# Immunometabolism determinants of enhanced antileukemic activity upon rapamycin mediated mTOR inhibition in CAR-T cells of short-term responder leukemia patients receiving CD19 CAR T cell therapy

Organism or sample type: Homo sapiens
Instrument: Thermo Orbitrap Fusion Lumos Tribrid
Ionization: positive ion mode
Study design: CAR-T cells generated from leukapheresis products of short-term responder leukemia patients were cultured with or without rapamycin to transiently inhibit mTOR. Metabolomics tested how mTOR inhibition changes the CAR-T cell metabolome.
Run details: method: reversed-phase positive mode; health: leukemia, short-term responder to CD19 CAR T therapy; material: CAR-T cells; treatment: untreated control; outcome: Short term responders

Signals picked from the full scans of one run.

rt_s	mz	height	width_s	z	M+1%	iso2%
905	361.3102	5.1e5	10	-	-	-
905	366.2121	4.6e5	25	-	-	-
905	557.2934	4.4e5	8	-	-	-
905	512.3069	3.9e5	3	-	-	-
906	649.4015	1.2e6	16	-	-	-
906	565.5667	1.1e6	22	-	-	-
906	497.2728	6.4e5	178	-	-	-
906	411.2378	6.4e5	9	-	-	-
906	407.3520	5.6e5	15	-	-	-
906	522.2908	5.2e5	3	-	-	-
906	379.2117	4.2e5	4	-	-	-
906	777.2333	3.8e5	5	-	-	-
906	428.3372	9.2e5	12	-	-	-
906	409.3313	8.5e5	12	-	-	-
906	297.1319	6.4e5	26	-	-	-
906	395.2049	6.1e5	93	-	-	-
906	104.1070	5.5e5	6	-	-	-
906	152.1070	5.3e5	22	-	-	-
906	550.3223	5.2e5	11	-	-	-
906	628.1947	5.0e5	3	-	-	-
906	287.1484	4.6e5	3	-	-	-
906	400.3421	4.5e5	6	-	-	-
907	251.0469	1.2e6	4	-	-	-
907	349.3101	9.5e5	26	-	-	-
907	730.5389	6.9e5	48	-	-	-
907	223.1694	6.5e5	15	-	-	-
907	453.2482	6.0e5	5	-	-	-
907	504.3176	5.6e5	4	-	-	-
907	242.2481	5.5e5	4	-	-	-
907	339.2166	5.3e5	10	-	-	-
907	498.4154	5.0e5	13	-	-	-
907	474.3062	4.9e5	22	-	-	-
907	153.1274	4.8e5	5	-	-	-
907	302.1601	4.6e5	7	-	-	-
907	416.3374	4.6e5	12	-	-	-
907	420.2233	4.6e5	9	-	-	-
907	351.2533	3.5e5	7	-	-	-
907	122.1019	8.2e5	5	-	-	-
907	307.1527	5.1e5	7	-	-	-
908	440.3737	8.3e5	14	-	-	-
908	165.1274	4.4e5	8	-	-	-
908	367.2479	3.5e5	5	-	-	-
909	333.3153	8.0e5	6	-	-	-
909	191.1067	5.7e5	23	-	-	-
909	351.3259	1.1e6	8	-	-	-
909	336.3262	1.1e6	4	-	-	-
909	444.2956	5.7e5	6	-	-	-
909	802.5950	5.5e5	9	-	-	-
909	456.3686	5.1e5	18	-	-	-
909	427.2693	4.7e5	3	-	-	-
909	478.2644	4.5e5	4	-	-	-
910	423.3471	9.6e5	10	-	-	-
910	391.3198	6.8e5	12	-	-	-
910	249.1485	6.1e5	69	-	-	-
910	453.2100	6.1e5	4	-	-	-
910	151.1481	5.3e5	33	-	-	-
910	349.2007	4.8e5	3	-	-	-
910	387.2377	4.2e5	5	-	-	-
910	431.0863	7.6e5	5	-	-	-
910	309.2791	6.4e5	21	-	-	-
910	362.2536	4.6e5	9	-	-	-
910	271.1903	4.6e5	5	-	-	-
910	459.3869	4.5e5	3	-	-	-
910	524.3070	4.3e5	7	-	-	-
910	706.4956	4.1e5	3	-	-	-
910	111.0440	3.5e5	4	-	-	-
911	224.0633	1.6e6	4	-	-	-
911	167.0554	1.5e6	4	-	-	-
911	363.3106	7.9e5	4	-	-	-
911	225.0431	7.1e5	3	-	-	-
911	514.4104	7.1e5	14	-	-	-
911	419.3521	4.4e5	5	-	-	-
911	191.1795	4.1e5	6	-	-	-
912	485.1127	1.3e6	3	-	-	-
912	225.0607	1.0e6	3	-	-	-
912	319.2845	9.8e5	5	-	-	-
912	336.3107	8.3e5	6	-	-	-
912	277.1795	4.5e5	9	-	-	-
912	118.0862	3.5e5	3	-	-	-
912	307.2636	6.6e5	15	-	-	-
912	652.1462	5.7e5	5	-	-	-
912	512.4318	5.4e5	12	-	-	-
912	328.2120	4.9e5	3	-	-	-
912	286.2014	4.4e5	5	-	-	-
912	308.0258	4.0e5	3	-	-	-
913	651.1451	7.7e5	5	-	-	-
913	196.0056	4.9e5	11	-	-	-
913	667.1764	1.0e6	11	1	47	-
913	344.2431	6.6e5	8	-	-	-
913	534.3273	5.4e5	3	-	-	-
913	371.1681	4.7e5	5	-	-	-
913	415.2328	3.6e5	6	-	-	-
914	790.5880	1.1e6	5	-	-	-
914	458.3841	9.4e5	39	-	-	-
914	551.3278	8.2e5	27	-	-	-
914	158.1539	6.9e5	18	-	-	-
914	243.1228	5.6e5	51	-	-	-
914	549.4152	5.2e5	11	-	-	-
914	281.2476	5.1e5	5	-	-	-
914	525.3051	5.0e5	6	-	-	-
914	372.2380	4.8e5	4	-	-	-
914	419.3152	4.4e5	4	-	-	-
914	199.0965	3.8e5	9	-	-	-
914	402.3580	1.0e6	12	-	-	-
914	736.5424	7.8e5	12	-	-	-
914	157.0859	6.7e5	76	-	-	-
914	814.6875	6.2e5	8	-	-	-
914	834.6128	4.3e5	3	-	-	-
914	483.2954	4.3e5	8	-	-	-
915	352.3209	1.3e6	5	-	-	-
915	283.1905	6.4e5	15	-	-	-
915	405.2655	6.1e5	7	-	-	-
915	707.1697	5.9e5	6	-	-	-
915	446.3111	5.0e5	5	-	-	-
915	478.2648	4.8e5	4	-	-	-
916	367.3206	1.1e6	10	-	-	-
916	354.2850	6.4e5	43	-	-	-
916	496.3119	5.5e5	4	-	-	-
916	382.3678	5.4e5	3	-	-	-
916	564.4296	5.0e5	8	-	-	-
916	335.2948	4.8e5	2	-	-	-
916	345.1522	4.1e5	3	-	-	-
916	746.5622	1.7e6	7	1	48	-
916	674.4622	1.0e6	3	-	-	-
916	809.5873	8.2e5	29	-	-	-
916	528.4261	6.4e5	17	-	-	-
916	531.2766	6.0e5	5	-	-	-
916	412.3788	5.7e5	9	-	-	-
917	332.2434	6.7e5	7	-	-	-
918	682.4871	1.1e6	22	-	-	-
918	111.5218	9.4e5	11	-	-	-
918	149.6063	8.5e5	4	-	-	-
918	552.3358	6.6e5	6	-	-	-
918	339.2168	6.6e5	6	-	-	-
918	169.1223	6.2e5	6	-	-	-
918	481.2410	6.2e5	44	-	-	-
918	365.1946	6.0e5	10	-	-	-
918	467.3728	5.8e5	4	-	-	-
918	518.3322	5.7e5	24	-	-	-
918	357.1522	5.4e5	8	-	-	-
918	411.2755	5.1e5	4	-	-	-
918	492.3168	4.8e5	9	-	-	-
918	570.4352	4.0e5	5	-	-	-
918	685.4353	1.5e6	23	-	-	-
918	433.3301	7.9e5	7	-	-	-
918	423.2370	6.6e5	18	-	-	-
918	550.3224	4.5e5	4	-	-	-
919	659.2876	1.4e6	4	1	52	-
919	399.2376	7.4e5	37	-	-	-
919	207.0176	5.7e5	8	-	-	-
919	427.2694	5.2e5	3	-	-	-
919	343.2113	4.5e5	5	-	-	-
919	581.2430	1.1e6	3	-	-	-
919	411.3471	1.1e6	6	-	-	-
919	784.5426	9.2e5	21	1	73	-
919	149.6160	8.9e5	4	-	-	-
919	470.3840	7.9e5	31	-	-	-
919	111.0440	4.8e5	11	-	-	-
920	608.3944	1.4e6	23	-	-	-
920	393.3363	1.0e6	5	-	-	-
920	375.3255	9.1e5	4	-	-	-
920	686.4391	7.5e5	28	-	-	-
920	225.1486	6.0e5	45	-	-	-
921	175.1118	8.8e5	134	-	-	-
921	510.4366	6.5e5	4	-	-	-
921	407.2439	5.6e5	4	-	-	-
921	407.3149	4.9e5	4	-	-	-
921	415.2331	4.1e5	5	-	-	-
921	407.3521	7.5e5	18	-	-	-
921	1002.2863	6.3e5	6	-	-	-
921	122.0915	6.2e5	6	-	-	-
921	123.1023	4.6e5	10	-	-	-
922	380.3240	5.6e5	5	-	-	-
922	197.1535	5.5e5	6	-	-	-
922	423.3857	5.0e5	4	-	-	-
922	460.2546	4.6e5	4	-	-	-
922	466.4102	1.2e6	5	-	-	-
922	239.1490	1.1e6	7	-	-	-
922	468.2804	6.5e5	12	-	-	-
922	496.3115	6.0e5	5	-	-	-
922	101.5087	5.3e5	7	-	-	-
922	484.2757	4.4e5	5	-	-	-
923	443.3346	1.7e6	5	-	-	-
923	399.3081	1.2e6	5	-	-	-
923	487.3605	8.0e5	4	-	-	-
923	498.4154	6.6e5	19	-	-	-
923	750.5431	6.3e5	6	-	-	-
923	402.2853	6.2e5	7	-	-	-
923	541.2996	5.9e5	9	-	-	-
923	421.3528	5.5e5	3	-	-	-
923	287.1490	5.5e5	7	-	-	-
923	194.1177	5.4e5	7	-	-	-
924	422.3845	1.4e6	5	-	-	-
924	283.1752	5.9e5	7	-	-	-
924	333.3000	5.7e5	4	-	-	-
924	350.3265	1.8e6	6	-	-	-
924	387.3107	1.5e6	4	-	-	-
924	427.3034	1.4e6	5	-	-	-
924	631.1750	1.4e6	3	1	59	-
924	355.2832	8.7e5	9	-	-	-
